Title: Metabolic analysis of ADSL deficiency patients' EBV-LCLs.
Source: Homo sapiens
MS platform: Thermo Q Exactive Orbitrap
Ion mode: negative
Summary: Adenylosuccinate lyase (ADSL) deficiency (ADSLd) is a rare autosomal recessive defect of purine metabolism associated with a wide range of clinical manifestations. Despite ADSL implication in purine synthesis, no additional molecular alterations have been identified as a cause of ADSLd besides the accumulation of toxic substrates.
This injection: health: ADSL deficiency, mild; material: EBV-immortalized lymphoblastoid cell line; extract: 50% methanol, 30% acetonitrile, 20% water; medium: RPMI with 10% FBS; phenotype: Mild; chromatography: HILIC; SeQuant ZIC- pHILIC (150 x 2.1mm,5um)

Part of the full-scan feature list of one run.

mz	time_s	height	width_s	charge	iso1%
101.989	1090	6.9e5	25	-	-
138.941	1091	1.3e6	6	-	-
408.855	1091	9.2e5	10	1	12
355.873	1092	1.0e6	11	1	14
628.771	1092	6.5e5	11	-	-
416.843	1094	3.1e6	10	1	5
456.835	1094	1.1e6	10	-	-
522.807	1094	1.1e6	10	-	-
350.871	1095	3.4e6	11	1	5
244.906	1096	8.8e6	10	1	2
310.878	1096	5.8e6	10	1	4
288.896	1096	1.3e6	13	1	6
204.913	1098	1.0e7	14	1	3
178.934	1098	6.0e6	11	1	1
432.816	1098	1.0e6	9	-	-
222.924	1098	6.7e5	13	-	-
366.844	1099	1.2e6	9	-	-
326.852	1100	2.0e6	10	1	5
182.931	1101	6.4e6	18	1	2
200.942	1101	4.1e6	18	1	3
260.880	1101	4.0e6	13	1	2
138.942	1101	4.0e6	15	-	-
304.870	1101	1.0e6	13	1	7
90.971	1103	1.4e6	9	-	-
156.952	1103	1.1e6	18	-	-
282.888	1103	6.8e5	13	-	-
220.887	1104	9.1e6	14	1	2
342.826	1104	1.2e6	13	-	-
194.908	1104	9.2e5	15	-	-
84.009	1104	8.1e5	8	-	-
138.020	1104	7.1e5	34	-	-
95.986	1105	6.2e6	9	-	-
276.854	1105	2.0e6	11	-	-
80.012	1105	1.4e6	24	-	-
216.916	1105	1.2e6	14	1	2
358.800	1105	6.6e5	11	-	-
116.960	1106	2.2e7	17	1	1
160.949	1106	1.3e7	15	1	2
139.976	1106	9.1e6	17	-	-
198.905	1106	4.8e6	13	1	2
236.861	1106	4.2e6	11	1	2
72.970	1106	2.6e6	17	-	-
154.915	1106	1.6e6	13	-	-
320.844	1106	1.3e6	13	1	4
260.906	1106	7.7e5	13	-	-
336.818	1106	7.6e5	9	-	-
141.974	1106	6.6e5	15	-	-
298.862	1108	6.3e5	11	-	-
94.993	1108	6.0e5	4	-	-
172.917	1109	9.5e5	19	-	-
84.009	1109	7.9e5	24	-	-
80.012	1112	8.2e5	4	-	-
91.022	1117	1.7e6	154	-	-
94.993	1119	9.0e5	14	-	-
90.971	1123	2.3e6	20	-	-
94.981	1126	4.7e6	47	-	-
116.929	1126	6.3e5	4	-	-
94.993	1127	9.6e5	9	-	-
94.981	1132	4.4e6	6	-	-
94.993	1133	1.0e6	6	-	-
100.986	1136	6.9e6	24	-	-
96.970	1136	1.4e6	23	-	-
194.906	1146	1.2e6	94	-	-
94.993	1146	1.1e6	13	-	-
116.929	1146	1.0e6	26	-	-
94.981	1152	4.8e6	18	-	-
90.971	1152	2.6e6	26	-	-
156.943	1157	7.6e5	52	-	-
94.993	1159	1.1e6	17	-	-
84.009	1159	7.0e5	37	-	-
96.970	1160	1.4e6	126	-	-
94.981	1165	4.7e6	14	-	-
94.993	1177	1.2e6	13	-	-
84.009	1178	7.0e5	41	-	-
94.981	1183	4.5e6	6	-	-
90.971	1183	2.9e6	14	-	-
94.981	1187	4.8e6	22	-	-
94.981	1194	4.5e6	11	-	-
89.025	1196	9.6e5	163	-	-
116.929	1198	1.0e6	27	-	-
100.986	1201	4.0e6	14	-	-
94.981	1207	4.6e6	31	-	-
156.943	1211	6.9e5	70	-	-
94.993	1215	1.4e6	41	-	-
100.986	1216	3.6e6	14	-	-
116.929	1216	1.0e6	17	-	-
84.009	1216	6.1e5	14	-	-
116.929	1224	6.7e5	11	-	-
94.981	1230	4.5e6	17	-	-
100.986	1230	3.5e6	10	-	-
90.971	1231	3.0e6	61	-	-
94.993	1233	1.4e6	23	-	-
100.986	1239	3.4e6	11	-	-
116.929	1240	6.1e5	19	-	-
169.098	1246	1.0e6	43	1	9
100.986	1249	3.3e6	8	-	-
90.971	1251	2.8e6	33	-	-
94.981	1253	4.4e6	18	-	-
94.993	1267	9.7e5	10	-	-
100.986	1268	3.0e6	33	-	-
94.981	1271	4.3e6	8	-	-
96.970	1274	9.8e5	19	-	-
94.993	1279	8.0e5	15	-	-
115.077	1282	1.6e6	96	-	-
116.929	1282	9.8e5	37	-	-
84.009	1286	6.5e5	67	-	-
105.936	1290	7.8e5	42	-	-
96.970	1291	8.3e5	10	-	-
89.025	1294	7.9e5	10	-	-
116.929	1304	1.8e6	5	-	-
194.906	1304	1.6e6	5	-	-
94.981	1307	4.0e6	5	-	-
89.025	1314	7.7e5	104	-	-
105.936	1330	9.8e5	60	-	-
116.929	1332	8.1e5	38	-	-
100.986	1341	2.7e6	56	-	-
115.077	1367	1.7e6	85	-	-
93.035	1372	3.7e6	663	-	-
143.108	1374	1.1e6	280	-	-
170.028	1396	8.5e5	424	-	-
100.986	1397	2.4e6	32	-	-
115.077	1407	1.8e6	66	-	-
105.936	1412	8.3e5	17	-	-
89.025	1419	6.7e5	9	-	-
94.981	1421	4.7e6	9	-	-
143.108	1424	1.1e6	30	-	-
100.986	1436	2.3e6	14	-	-
100.986	1447	2.4e6	42	-	-
115.077	1447	1.8e6	11	-	-
94.981	1495	4.5e6	8	-	-
